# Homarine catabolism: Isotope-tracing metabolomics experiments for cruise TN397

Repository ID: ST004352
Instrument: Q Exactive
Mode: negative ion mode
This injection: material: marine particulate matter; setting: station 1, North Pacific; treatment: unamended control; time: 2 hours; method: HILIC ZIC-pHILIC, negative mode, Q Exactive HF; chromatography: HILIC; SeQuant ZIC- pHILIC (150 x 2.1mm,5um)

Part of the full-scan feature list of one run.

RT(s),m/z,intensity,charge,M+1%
199,124.0434,4.3e4,-,-
200,164.0458,6.3e4,-,-
200,134.0545,6.2e4,-,-
200,96.0192,5.5e4,-,-
200,105.9823,5.5e4,-,-
200,112.0142,5.4e4,-,-
201,95.0240,4.8e5,-,-
201,138.0664,3.4e5,-,-
201,134.0715,2.7e5,-,-
201,79.0290,1.1e5,-,-
201,137.0460,9.8e4,-,-
201,117.0195,9.7e4,-,-
201,112.0506,9.0e4,-,-
201,140.0457,8.8e4,-,-
201,96.0444,6.0e4,-,-
201,99.0553,5.3e4,-,-
201,208.6121,5.0e4,-,-
202,171.0670,5.5e5,-,-
202,122.0350,5.1e5,-,-
202,90.0087,5.0e5,-,-
202,108.0557,3.9e5,-,-
202,175.0620,3.0e5,-,-
202,135.0667,2.9e5,-,-
202,172.0622,2.8e5,-,-
202,149.0460,2.8e5,-,-
202,98.0237,2.1e5,-,-
202,148.0621,1.9e5,-,-
202,202.0732,1.8e5,-,-
202,94.0399,1.4e5,-,-
202,119.0354,1.2e5,-,-
202,158.0716,1.0e5,-,-
202,178.0729,1.0e5,-,-
202,149.0824,8.7e4,-,-
202,203.0934,8.4e4,-,-
202,228.0888,8.1e4,-,-
202,143.0354,7.4e4,-,-
202,193.0727,7.2e4,-,-
202,80.0242,7.2e4,-,-
202,239.1063,7.1e4,-,-
202,201.0889,6.8e4,-,-
202,205.0729,6.3e4,-,-
202,137.0711,6.1e4,-,-
202,199.0734,5.8e4,-,-
203,151.0392,4.7e4,-,-
203,248.9010,4.2e4,-,-
205,172.0703,4.2e4,-,-
206,169.0513,6.7e4,-,-
207,75.0076,4.9e5,-,-
207,120.0193,1.1e5,-,-
207,155.0012,9.9e4,-,-
207,222.9699,5.8e4,-,-
207,131.0434,4.3e4,-,-
207,134.8937,4.3e4,-,-
208,218.1050,4.6e4,-,-
209,95.9750,7.4e4,-,-
209,239.1130,5.3e4,-,-
209,207.0877,5.2e4,-,-
209,249.0980,4.4e4,-,-
210,249.9702,2.5e5,-,-
210,135.9700,1.0e5,-,-
210,139.0061,6.2e4,-,-
210,214.0786,5.3e4,-,-
211,135.0554,1.6e5,-,-
211,184.0624,1.5e5,-,-
211,187.0619,1.4e5,-,-
211,61.0268,1.1e5,-,-
211,201.0778,9.6e4,-,-
211,336.3278,8.6e4,-,-
211,188.0573,8.2e4,-,-
211,187.0733,7.4e4,-,-
211,196.0625,7.0e4,-,-
211,179.0569,6.2e4,-,-
211,93.0187,4.1e4,-,-
211,249.0462,4.1e4,-,-
212,119.0241,1.3e5,-,-
212,125.0711,5.2e4,-,-
212,237.0889,4.7e4,-,-
213,103.0390,2.3e5,-,-
213,94.0036,8.5e4,-,-
213,128.0344,6.3e4,-,-
215,115.0390,2.4e5,-,-
215,87.0076,2.0e5,-,-
215,172.9573,8.9e4,-,-
216,61.0358,1.4e5,-,-
216,114.9352,1.1e5,-,-
217,111.0077,5.4e4,-,-
217,182.0465,5.2e4,-,-
217,137.0711,4.5e4,-,-
217,96.0193,4.2e4,-,-
218,157.0114,5.4e4,-,-
219,119.0353,7.3e4,-,-
219,196.0625,6.0e4,-,-
220,131.0354,5.6e5,-,-
220,90.0087,4.6e5,-,-
220,210.0784,1.5e5,-,-
220,155.0355,1.0e5,-,-
220,248.7662,8.2e4,-,-
220,191.0568,6.8e4,-,-
220,105.9826,6.4e4,-,-
220,117.0448,6.2e4,-,-
220,93.0277,5.4e4,-,-
220,96.0444,5.0e4,-,-
221,228.0886,6.3e4,-,-
221,249.1780,5.5e4,-,-
222,213.0894,8.3e4,-,-
222,169.0514,5.6e4,-,-
223,205.1595,1.5e5,-,-
223,197.0818,7.3e4,-,-
223,112.0142,6.8e4,-,-
224,80.0243,6.3e4,-,-
224,149.0825,6.0e4,-,-
225,103.0291,5.3e4,-,-
225,227.2018,4.5e4,-,-
226,182.9963,1.0e5,-,-
227,101.0597,2.4e5,-,-
227,124.0450,4.4e4,-,-
228,61.0272,1.2e5,-,-
228,152.0458,1.1e5,-,-
228,417.2287,6.6e4,-,-
228,78.9177,5.5e4,-,-
228,119.0354,5.5e4,-,-
228,136.9475,5.4e4,-,-
229,176.0824,7.0e4,-,-
229,112.0394,5.5e4,-,-
229,119.0478,4.2e4,-,-
230,96.9687,5.6e5,-,-
230,61.1154,2.7e5,-,-
230,208.6120,8.4e4,-,-
230,146.0464,8.1e4,-,-
230,110.0237,6.2e4,-,-
230,143.0353,5.6e4,-,-
230,93.0276,5.1e4,-,-
230,93.0196,4.3e4,-,-
231,207.0660,5.3e5,1,10
231,129.0184,7.9e4,-,-
231,199.1700,6.9e4,-,-
231,115.0058,4.8e4,-,-
232,215.0924,2.3e5,-,-
232,163.0756,1.1e5,-,-
232,208.1102,2.9e5,-,-
232,211.0972,2.6e5,-,-
233,79.9562,5.7e4,-,-
233,100.0029,5.5e4,-,-
234,61.0011,4.0e5,-,-
234,95.9791,3.8e5,-,-
234,82.9598,5.1e4,-,-
234,117.0546,4.5e4,-,-
236,235.9535,5.0e4,-,-
237,61.0364,8.3e4,-,-
237,134.0463,5.0e4,-,-
238,151.0393,4.6e4,-,-
240,188.0573,8.6e4,-,-
240,164.0458,7.4e4,-,-
240,237.0892,7.0e4,-,-
240,187.0814,6.1e4,-,-
241,150.0300,6.1e4,-,-
241,128.0344,4.4e4,-,-
242,124.0506,4.0e5,-,-
242,176.0572,6.9e4,-,-
242,226.9584,5.1e4,-,-
242,178.0728,4.2e4,-,-
243,91.0389,6.7e4,-,-
243,228.0698,5.3e4,-,-
243,222.9701,4.7e4,-,-
244,124.0506,5.6e5,-,-
244,157.0512,4.9e5,-,-
244,144.0559,2.6e5,-,-
244,189.0777,2.0e5,-,-
244,161.0825,1.9e5,-,-
244,216.0890,1.3e5,-,-
244,93.0276,9.3e4,-,-
244,137.0711,7.7e4,-,-
244,112.0506,7.5e4,-,-
244,117.0448,7.1e4,-,-
244,143.0353,6.0e4,-,-
244,224.0943,5.5e4,-,-
245,89.0134,2.9e5,-,-
245,107.0370,1.7e5,-,-
245,158.0465,1.4e5,-,-
245,200.0938,1.4e5,-,-
245,185.0827,1.4e5,-,-
245,225.0892,1.3e5,-,-
245,92.0324,1.2e5,-,-
245,183.0670,1.1e5,-,-
245,117.0196,1.1e5,-,-
245,336.3276,8.7e4,-,-
245,196.0624,7.7e4,-,-
245,187.0734,7.6e4,-,-
246,61.0362,1.2e5,-,-
246,78.9177,6.8e4,-,-
246,62.1137,6.6e4,-,-
246,221.1545,5.7e4,-,-
247,209.9488,3.3e5,-,-
247,62.0133,1.7e5,-,-
248,146.9651,2.2e5,-,-
248,273.0766,1.5e5,-,-
248,124.9830,8.1e4,-,-
248,115.0058,4.6e4,-,-
249,161.9128,5.0e4,-,-
250,134.0588,8.0e4,-,-
250,82.9598,7.8e4,-,-
251,62.9842,3.4e5,-,-
251,61.9614,2.8e5,-,-
251,160.0622,2.0e5,-,-
251,61.9780,1.6e5,-,-
251,165.0775,1.4e5,-,-
251,213.0892,1.3e5,-,-
251,135.0304,1.3e5,-,-
251,204.0887,1.1e5,-,-
251,119.0353,1.1e5,-,-
251,146.0544,1.1e5,-,-
251,210.0784,9.6e4,-,-
251,115.0502,6.8e4,-,-
251,108.0444,6.6e4,-,-
251,93.0196,6.3e4,-,-
252,62.9913,1.1e5,-,-
252,226.9567,6.7e4,-,-
253,215.0096,5.2e4,-,-
254,114.9352,1.1e5,-,-
254,199.1701,7.2e4,-,-
255,96.9763,2.9e5,-,-
255,61.0271,1.2e5,-,-
256,171.1384,7.2e4,-,-
257,96.9687,5.5e5,-,-
257,284.2679,1.5e5,-,-
257,214.0792,6.3e4,-,-
259,61.0013,3.8e5,-,-
259,124.0505,3.0e5,-,-
259,201.0888,6.2e4,-,-
260,99.0189,2.6e5,-,-
260,115.0138,4.3e4,-,-
261,66.0085,5.6e5,-,-
261,108.0192,2.8e5,-,-
261,84.0273,1.4e5,-,-
261,179.0569,1.4e5,-,-
261,94.0036,1.2e5,-,-
261,112.0394,1.1e5,-,-
261,248.7665,1.0e5,-,-
261,119.0478,9.3e4,-,-
261,72.9919,8.0e4,-,-
261,115.0502,7.4e4,-,-
261,211.0734,6.7e4,-,-
261,110.0237,6.1e4,-,-
261,91.0389,6.1e4,-,-
261,68.0243,6.0e4,-,-
261,150.0301,6.0e4,-,-
261,187.0732,5.9e4,-,-
261,151.0505,5.6e4,-,-
261,248.9013,4.3e4,-,-
262,112.0506,8.8e4,-,-
262,213.0735,7.9e4,-,-
262,227.2016,6.0e4,-,-
263,125.0711,7.7e4,-,-
263,191.0569,5.2e4,-,-
263,99.0553,5.2e4,-,-
265,61.0052,5.0e4,-,-
266,221.1544,5.2e4,-,-
267,87.0440,5.0e5,-,-
267,96.0192,6.1e4,-,-
267,149.0825,4.6e4,-,-
269,293.1765,6.4e4,-,-
269,124.0588,4.2e4,-,-
270,78.9657,4.3e4,-,-
271,238.1277,6.2e4,-,-
271,154.0614,4.8e4,-,-
273,68.0243,7.1e4,-,-
274,222.9699,6.2e4,-,-
274,119.0353,6.1e4,-,-
274,88.0393,4.7e4,-,-
274,227.1049,4.7e4,-,-
275,249.0981,6.3e4,-,-
275,189.0890,5.9e4,-,-
275,112.0142,4.5e4,-,-
276,121.0591,6.9e4,-,-
276,110.0713,5.2e4,-,-
277,213.0891,9.8e4,-,-
277,134.0545,4.6e4,-,-
277,188.0935,1.1e5,-,-
277,108.0445,5.1e4,-,-
278,473.2833,4.6e4,-,-
278,311.1691,4.5e4,-,-
279,76.0029,1.7e5,-,-
279,146.0464,8.8e4,-,-
281,164.0710,1.1e5,-,-
281,226.9518,4.2e4,-,-
282,83.0433,6.6e4,-,-
282,126.0299,6.4e4,-,-
282,172.1213,5.8e4,-,-
282,126.0662,4.9e4,-,-
283,188.0573,9.7e4,-,-
283,136.9475,6.2e4,-,-
283,66.0166,4.9e4,-,-
285,87.0440,5.0e5,-,-
285,134.0462,1.3e5,-,-
285,176.0934,4.3e4,-,-
286,61.0360,1.4e5,-,-
286,80.0243,8.1e4,-,-
286,101.0345,6.3e4,-,-
287,147.0668,5.4e5,-,-
287,150.0665,4.6e5,-,-
287,171.0670,4.5e5,1,9
287,96.0556,4.3e5,-,-
287,186.0780,3.4e5,-,-
287,116.0244,2.9e5,-,-
287,172.0623,2.8e5,-,-
287,161.0826,2.4e5,-,-
287,198.0782,2.2e5,-,-
287,119.0605,2.0e5,-,-
287,165.0775,1.7e5,-,-
287,213.0889,1.6e5,-,-
287,190.0730,1.5e5,-,-
287,158.0716,1.4e5,-,-
287,156.0559,1.2e5,-,-
287,117.0197,1.2e5,-,-
287,95.0603,1.2e5,-,-
287,174.0666,1.1e5,-,-
287,138.0300,1.1e5,-,-
287,93.0447,1.0e5,-,-
287,115.0291,9.7e4,-,-
287,134.0588,9.6e4,-,-
287,203.0934,9.4e4,-,-
287,201.0777,9.3e4,-,-
287,199.0735,8.9e4,-,-
287,117.0448,8.3e4,-,-
287,215.1048,7.5e4,-,-
287,169.0514,7.3e4,-,-
287,228.0889,7.1e4,-,-
287,224.0942,6.9e4,-,-
287,164.0458,6.7e4,-,-
287,196.0625,6.6e4,-,-
287,154.0614,6.4e4,-,-
287,137.0711,6.1e4,-,-
287,255.1001,5.9e4,-,-
287,218.1047,5.9e4,-,-
287,178.0728,5.8e4,-,-
287,99.0553,5.6e4,-,-
287,131.0435,5.6e4,-,-
287,189.0777,1.9e5,-,-
287,211.0735,8.9e4,-,-
287,243.0998,6.7e4,-,-
287,222.9697,5.0e4,-,-
287,191.0569,4.8e4,-,-
288,79.9562,9.5e4,-,-
288,116.9334,6.1e4,-,-
289,221.1545,7.0e4,-,-
289,154.9466,6.5e4,-,-
292,293.1763,6.6e4,-,-
292,61.0431,5.1e4,-,-
292,200.0574,4.9e4,-,-
293,239.1130,4.5e4,-,-
295,204.0887,9.8e4,-,-
295,187.0733,7.6e4,-,-
295,124.0582,4.7e4,-,-
296,136.9475,6.6e4,-,-
296,61.0046,6.4e4,-,-
297,110.0237,7.7e4,-,-
297,238.1277,6.8e4,-,-
297,193.0728,6.4e4,-,-
297,230.1049,5.9e4,-,-
297,126.0299,4.3e4,-,-
298,176.0824,7.1e4,-,-
298,96.0193,5.2e4,-,-
299,122.0350,4.8e5,-,-
299,108.0557,3.9e5,-,-
299,162.0666,3.5e5,-,-
299,173.0826,2.5e5,-,-
299,65.9974,2.5e5,-,-
299,123.0666,2.1e5,-,-
299,200.0938,1.4e5,-,-
299,122.0714,1.3e5,-,-
299,160.0509,1.2e5,-,-
299,142.0402,1.0e5,-,-
299,149.0825,1.0e5,-,-
299,119.0353,1.0e5,-,-
299,143.0355,7.9e4,-,-
299,201.0890,6.5e4,-,-
299,115.0503,6.4e4,-,-
299,68.0243,5.9e4,-,-
299,96.0444,5.4e4,-,-
299,151.0506,5.1e4,-,-
299,116.0342,5.1e4,-,-
299,100.0030,4.2e4,-,-
300,163.0618,4.9e5,-,-
300,159.0669,4.7e5,-,-
300,90.0087,4.1e5,-,-
300,107.0240,3.9e5,-,-
300,135.0667,3.0e5,-,-
300,134.0715,3.0e5,-,-
300,146.0715,2.8e5,-,-
300,177.0776,2.6e5,-,-
300,121.0398,2.4e5,-,-
300,162.0778,1.9e5,-,-
300,84.0192,1.8e5,-,-
300,148.0620,1.7e5,-,-
300,158.0465,1.5e5,-,-
300,161.0461,1.5e5,-,-
300,119.0241,1.4e5,-,-
300,174.0779,1.3e5,-,-
300,151.0618,1.3e5,-,-
300,184.0624,1.1e5,-,-
